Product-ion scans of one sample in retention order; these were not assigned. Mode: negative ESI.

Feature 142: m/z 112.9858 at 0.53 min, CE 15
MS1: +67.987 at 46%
# DOMINANT [>20%]
64.4264 / 82.0513 / 103.7965

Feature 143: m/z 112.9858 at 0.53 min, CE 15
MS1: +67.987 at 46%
# DOMINANT [>20%]
67.7021

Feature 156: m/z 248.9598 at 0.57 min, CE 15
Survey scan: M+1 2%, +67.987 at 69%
# DOMINANT [>20%]
89.0381 / 108.1126 / 112.8664 / 161.0339

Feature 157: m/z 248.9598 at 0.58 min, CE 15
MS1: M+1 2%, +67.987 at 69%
# DOMINANT [>20%]
112.9862 / 114.0543 / 147.9038 / 160.9031 / 177.0547 / 180.8707 / 210.1013

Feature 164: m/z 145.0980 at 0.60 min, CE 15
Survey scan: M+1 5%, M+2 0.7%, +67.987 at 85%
# DOMINANT [>20%]
50.4768 / 56.8565 / 58.1524 / 79.5575 / 82.7714 / 103.3210 / 112.7148 / 145.0986

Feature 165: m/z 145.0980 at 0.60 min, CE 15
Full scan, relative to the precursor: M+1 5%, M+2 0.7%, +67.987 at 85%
# DOMINANT [>20%]
62.8319 / 138.3504 / 145.0972

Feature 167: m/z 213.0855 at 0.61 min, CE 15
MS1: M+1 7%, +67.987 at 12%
# DOMINANT [>20%]
145.0983
# INTERMEDIATE [5-20%]
76.8887 / 77.9724 / 107.0621 / 142.1363 / 146.1053 / 160.9021 / 172.1453 / 182.1754 / 196.9002
# MINOR [<5%]
95.9201 / 103.8722 / 174.9056 / 209.1651

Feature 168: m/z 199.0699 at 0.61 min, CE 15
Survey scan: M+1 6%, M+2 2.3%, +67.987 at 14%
# DOMINANT [>20%]
124.0897 / 131.0836

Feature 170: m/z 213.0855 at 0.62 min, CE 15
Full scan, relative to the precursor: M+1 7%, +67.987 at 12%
# DOMINANT [>20%]
145.0970
# INTERMEDIATE [5-20%]
146.0936 / 146.1000 / 197.0403
# MINOR [<5%]
132.9033

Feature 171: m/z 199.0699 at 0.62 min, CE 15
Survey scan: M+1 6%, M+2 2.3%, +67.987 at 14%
# DOMINANT [>20%]
96.9392 / 131.0828
# INTERMEDIATE [5-20%]
131.0748 / 132.0562 / 160.8595

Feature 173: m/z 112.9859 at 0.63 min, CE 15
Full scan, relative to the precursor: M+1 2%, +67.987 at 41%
# DOMINANT [>20%]
60.9004 / 61.8906 / 65.0362 / 65.8996 / 74.9619 / 76.0742 / 76.9861 / 79.8972 / 79.9892 / 82.9120 / 82.9556 / 95.0166 / 95.1204 / 95.9548 / 101.8965 / 101.9217 / 103.0775 / 105.0657 / 106.0848 / 108.1307 / 109.1137 / 109.9479
# INTERMEDIATE [5-20%]
54.0461

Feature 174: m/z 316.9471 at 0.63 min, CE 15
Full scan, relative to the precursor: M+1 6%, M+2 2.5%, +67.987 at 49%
# DOMINANT [>20%]
68.4204 / 112.9836 / 182.8736

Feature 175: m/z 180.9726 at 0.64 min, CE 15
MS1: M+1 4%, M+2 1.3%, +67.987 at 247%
# DOMINANT [>20%]
51.3098 / 161.8838

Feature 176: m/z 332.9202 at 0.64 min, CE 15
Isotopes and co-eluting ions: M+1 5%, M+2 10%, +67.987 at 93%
# DOMINANT [>20%]
131.0830 / 199.0692 / 265.0505
# INTERMEDIATE [5-20%]
112.9832 / 132.0416

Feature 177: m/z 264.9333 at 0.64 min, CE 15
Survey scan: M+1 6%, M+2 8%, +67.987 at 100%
# DOMINANT [>20%]
131.0841 / 217.9687

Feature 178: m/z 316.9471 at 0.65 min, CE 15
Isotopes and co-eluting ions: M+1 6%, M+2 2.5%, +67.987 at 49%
# DOMINANT [>20%]
112.9858
# INTERMEDIATE [5-20%]
162.8926

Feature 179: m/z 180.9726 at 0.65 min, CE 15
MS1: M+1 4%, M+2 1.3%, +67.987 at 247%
# DOMINANT [>20%]
92.9954 / 98.9415

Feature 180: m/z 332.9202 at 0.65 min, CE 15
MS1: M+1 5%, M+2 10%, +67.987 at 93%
# DOMINANT [>20%]
112.9860 / 131.0812 / 131.0856 / 199.0725
# INTERMEDIATE [5-20%]
78.9601 / 102.0576 / 113.0295 / 132.1031

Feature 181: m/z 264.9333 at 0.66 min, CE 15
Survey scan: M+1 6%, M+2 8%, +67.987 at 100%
# DOMINANT [>20%]
98.2715 / 112.9877 / 131.0831 / 241.3497

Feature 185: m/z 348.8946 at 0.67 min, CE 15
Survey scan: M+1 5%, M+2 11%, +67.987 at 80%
# DOMINANT [>20%]
96.9618 / 106.8677 / 108.0216 / 138.9795 / 145.0979 / 173.1052 / 198.9180 / 214.9335 / 220.8974 / 280.8730 / 328.0448
# INTERMEDIATE [5-20%]
78.9582 / 96.9656 / 96.9709 / 134.0442 / 145.0918 / 152.9036 / 155.0630 / 231.0249 / 242.8819 / 247.9150 / 288.8906 / 290.9678 / 311.6677

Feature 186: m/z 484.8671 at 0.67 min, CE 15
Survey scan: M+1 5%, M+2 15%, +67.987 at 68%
# DOMINANT [>20%]
78.9588 / 198.9198 / 216.9229 / 242.8801 / 246.8932 / 316.8406 / 360.8042 / 400.7988
# INTERMEDIATE [5-20%]
96.9593 / 166.0197 / 198.9142 / 258.8549 / 268.8850 / 294.9681 / 298.8273 / 304.8607 / 310.3342 / 312.9722 / 322.8335 / 336.9167 / 350.8955 / 362.8146 / 384.8118 / 384.8206 / 386.8076 / 400.7835 / 452.7658 / 467.8060

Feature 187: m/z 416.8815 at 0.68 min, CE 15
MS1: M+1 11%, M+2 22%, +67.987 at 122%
# DOMINANT [>20%]
78.9589 / 160.9627 / 242.8835 / 311.9245 / 316.9157 / 322.8455 / 338.8205
# INTERMEDIATE [5-20%]
124.0082 / 138.9795 / 152.0036 / 180.9054 / 198.9982 / 200.2342 / 205.9576 / 254.9398 / 256.9065 / 260.8673 / 260.8892 / 274.9105 / 276.7950 / 283.0310 / 298.0456 / 300.7768 / 323.1478 / 334.9254 / 376.0287 / 398.8581 / 400.7922

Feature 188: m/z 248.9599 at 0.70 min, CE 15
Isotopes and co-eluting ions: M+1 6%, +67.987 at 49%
# DOMINANT [>20%]
124.0046 / 124.0108 / 168.0287 / 195.0539

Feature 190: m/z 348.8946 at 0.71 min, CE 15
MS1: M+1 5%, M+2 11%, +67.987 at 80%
# DOMINANT [>20%]
78.9618 / 101.0257 / 124.0069 / 128.0366 / 154.0136 / 186.9091 / 195.0518
# INTERMEDIATE [5-20%]
67.0353 / 78.9565 / 79.0954 / 102.9564 / 125.0426 / 136.9234 / 156.8293 / 171.0021 / 177.0392 / 191.9944 / 192.9863 / 237.8275 / 258.8503 / 261.9792

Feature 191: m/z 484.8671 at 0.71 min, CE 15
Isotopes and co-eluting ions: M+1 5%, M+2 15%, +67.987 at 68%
# DOMINANT [>20%]
72.9947 / 114.0558 / 124.0065 / 150.0174 / 167.0425 / 171.0038 / 181.9660 / 221.0544 / 236.0131 / 240.1490 / 265.0448 / 265.7952 / 326.0433 / 332.0273
# INTERMEDIATE [5-20%]
94.9272 / 145.0628 / 154.9956 / 164.9750 / 174.9760 / 246.7876 / 249.9901 / 278.8213 / 301.0415 / 346.0110 / 360.8069 / 367.0064 / 368.9050 / 449.0269

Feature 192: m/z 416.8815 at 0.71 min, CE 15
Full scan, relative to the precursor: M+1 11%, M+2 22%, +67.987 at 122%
# DOMINANT [>20%]
108.9028 / 124.0071 / 335.0578
# INTERMEDIATE [5-20%]
68.0503 / 79.9578 / 80.9647 / 100.0395 / 109.0382 / 124.0728 / 127.0503 / 160.0609 / 166.0227 / 181.9650 / 182.0452 / 184.0003 / 192.8799 / 193.0316 / 195.0515 / 198.9175 / 208.0222 / 214.0501 / 238.0732 / 257.9342 / 272.0545 / 312.8834 / 341.9153 / 346.0532
# MINOR [<5%]
250.9444

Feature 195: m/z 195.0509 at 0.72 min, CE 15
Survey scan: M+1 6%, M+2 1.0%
# DOMINANT [>20%]
100.0130 / 135.0278 / 177.0397 / 184.8139 / 195.0504

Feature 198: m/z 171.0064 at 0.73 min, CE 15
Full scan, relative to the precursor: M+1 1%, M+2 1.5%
# DOMINANT [>20%]
86.2238

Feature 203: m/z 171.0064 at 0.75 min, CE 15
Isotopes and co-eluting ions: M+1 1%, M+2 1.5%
# DOMINANT [>20%]
96.9686

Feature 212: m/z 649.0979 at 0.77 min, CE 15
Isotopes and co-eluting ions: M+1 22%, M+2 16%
# DOMINANT [>20%]
252.0396 / 310.0445 / 342.0161 / 344.0314 / 649.0975
# INTERMEDIATE [5-20%]
128.0348 / 183.0176 / 209.0325 / 223.0128 / 235.0130 / 343.0199 / 344.0106 / 345.0360 / 346.0284 / 376.0031 / 520.0538
# MINOR [<5%]
143.0458 / 146.0469 / 210.0894 / 237.0298 / 241.0047 / 254.0533 / 254.0800 / 266.0524 / 272.0874 / 311.0463 / 520.0608 / 631.0974

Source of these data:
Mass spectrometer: Waters SYNAPT G2-S
